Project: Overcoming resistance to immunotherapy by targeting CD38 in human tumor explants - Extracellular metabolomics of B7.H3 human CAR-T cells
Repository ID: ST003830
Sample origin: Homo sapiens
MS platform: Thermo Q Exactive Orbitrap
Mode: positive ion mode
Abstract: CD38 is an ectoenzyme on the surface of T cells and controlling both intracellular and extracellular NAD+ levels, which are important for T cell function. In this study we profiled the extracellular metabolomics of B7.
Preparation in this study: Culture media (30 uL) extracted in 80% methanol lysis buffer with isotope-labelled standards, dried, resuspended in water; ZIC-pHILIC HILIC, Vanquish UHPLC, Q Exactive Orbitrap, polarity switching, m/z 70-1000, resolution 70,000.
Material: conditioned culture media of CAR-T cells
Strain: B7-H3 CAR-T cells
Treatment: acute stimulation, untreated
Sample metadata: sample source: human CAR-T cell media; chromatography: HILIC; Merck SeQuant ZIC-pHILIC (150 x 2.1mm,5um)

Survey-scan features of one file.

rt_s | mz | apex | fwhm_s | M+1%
56 | 232.119 | 5.1e5 | 6 | -
56 | 144.113 | 5.0e5 | 13 | -
56 | 208.119 | 4.7e5 | 6 | -
56 | 197.104 | 4.6e5 | 10 | -
56 | 111.092 | 4.5e5 | 7 | -
56 | 131.082 | 4.5e5 | 6 | -
56 | 218.104 | 4.0e5 | 19 | -
56 | 102.066 | 3.9e5 | 5 | -
56 | 89.071 | 3.8e5 | 5 | -
56 | 116.082 | 3.8e5 | 5 | -
56 | 142.061 | 3.8e5 | 7 | -
56 | 87.055 | 3.7e5 | 7 | -
56 | 211.119 | 3.5e5 | 6 | -
56 | 217.120 | 3.5e5 | 8 | -
56 | 113.090 | 3.4e5 | 6 | -
75 | 73.076 | 3.6e6 | 8 | 4
75 | 98.071 | 3.1e6 | 5 | -
75 | 101.071 | 1.2e6 | 5 | -
75 | 97.076 | 1.2e6 | 5 | -
75 | 145.097 | 5.3e5 | 5 | -
75 | 103.087 | 3.3e5 | 6 | -
75 | 146.980 | 3.2e5 | 100 | -
76 | 85.076 | 5.9e5 | 6 | -
82 | 137.082 | 3.1e6 | 7 | -
82 | 125.082 | 2.1e6 | 7 | 7
82 | 110.071 | 1.5e6 | 10 | -
82 | 154.098 | 1.2e6 | 10 | -
82 | 155.093 | 7.5e5 | 7 | -
82 | 144.982 | 7.1e5 | 108 | -
82 | 220.119 | 6.3e5 | 7 | -
82 | 194.104 | 5.9e5 | 10 | -
82 | 117.066 | 5.8e5 | 10 | -
82 | 178.109 | 5.7e5 | 10 | -
82 | 232.119 | 5.6e5 | 7 | -
82 | 208.119 | 5.1e5 | 7 | -
82 | 161.082 | 4.6e5 | 10 | -
82 | 217.120 | 3.8e5 | 7 | -
82 | 234.135 | 3.4e5 | 10 | -
82 | 124.051 | 3.3e5 | 7 | -
84 | 193.002 | 3.2e5 | 113 | -
85 | 141.077 | 5.0e5 | 7 | -
97 | 391.285 | 3.3e6 | 14 | 24
97 | 638.337 | 2.5e6 | 8 | 40
97 | 680.480 | 2.2e6 | 10 | 45
97 | 663.454 | 2.0e6 | 10 | 48
97 | 554.176 | 1.5e6 | 12 | 40
97 | 371.101 | 1.4e6 | 12 | 27
97 | 637.306 | 1.3e6 | 10 | 35
97 | 702.214 | 1.3e6 | 9 | 72
97 | 934.642 | 1.1e6 | 9 | 59
97 | 776.232 | 1.0e6 | 9 | 60
97 | 621.311 | 1.0e6 | 8 | 34
97 | 801.553 | 8.0e5 | 10 | 50
97 | 463.131 | 7.7e5 | 12 | 37
97 | 850.251 | 6.0e5 | 12 | 68
97 | 531.275 | 4.6e5 | 10 | 32
97 | 445.120 | 4.1e5 | 14 | 32
97 | 381.298 | 3.4e5 | 15 | -
97 | 837.619 | 3.3e5 | 17 | -
98 | 119.085 | 1.3e6 | 3 | -
98 | 786.601 | 1.0e6 | 17 | -
98 | 629.193 | 9.9e5 | 10 | -
98 | 297.082 | 9.5e5 | 15 | -
98 | 630.193 | 6.8e5 | 10 | 38
98 | 806.570 | 6.6e5 | 14 | 54
98 | 782.569 | 5.4e5 | 13 | -
98 | 190.072 | 4.5e5 | 13 | -
98 | 835.605 | 4.3e5 | 16 | -
98 | 480.158 | 4.3e5 | 13 | 37
98 | 812.616 | 4.1e5 | 16 | -
98 | 548.302 | 3.9e5 | 13 | 43
98 | 455.335 | 3.4e5 | 17 | -
100 | 85.076 | 1.7e6 | 6 | -
100 | 808.586 | 1.2e6 | 15 | 52
100 | 566.303 | 7.0e5 | 13 | 25
100 | 788.615 | 5.7e5 | 14 | 40
100 | 758.221 | 5.5e5 | 17 | 68
100 | 388.379 | 4.1e5 | 15 | -
101 | 628.182 | 2.0e6 | 10 | -
101 | 760.585 | 1.6e6 | 16 | 46
101 | 486.347 | 1.5e6 | 14 | 26
101 | 742.637 | 1.4e6 | 9 | 45
101 | 427.303 | 7.5e5 | 21 | -
101 | 758.569 | 6.5e5 | 15 | 41
101 | 701.559 | 5.7e5 | 14 | 39
101 | 836.616 | 5.5e5 | 14 | -
101 | 399.251 | 3.7e5 | 15 | -
101 | 741.640 | 3.7e5 | 10 | -
101 | 832.586 | 3.4e5 | 14 | -
102 | 422.348 | 1.4e6 | 15 | 29
102 | 685.577 | 1.3e6 | 9 | -
102 | 713.609 | 1.2e6 | 9 | -
102 | 703.575 | 1.2e6 | 16 | 45
102 | 223.064 | 1.1e6 | 16 | -
102 | 387.311 | 1.1e6 | 15 | 25
102 | 452.285 | 1.1e6 | 14 | 25
102 | 810.600 | 9.9e5 | 16 | 54
102 | 389.112 | 9.7e5 | 16 | 31
102 | 834.602 | 8.1e5 | 13 | -
102 | 371.352 | 7.7e5 | 15 | -
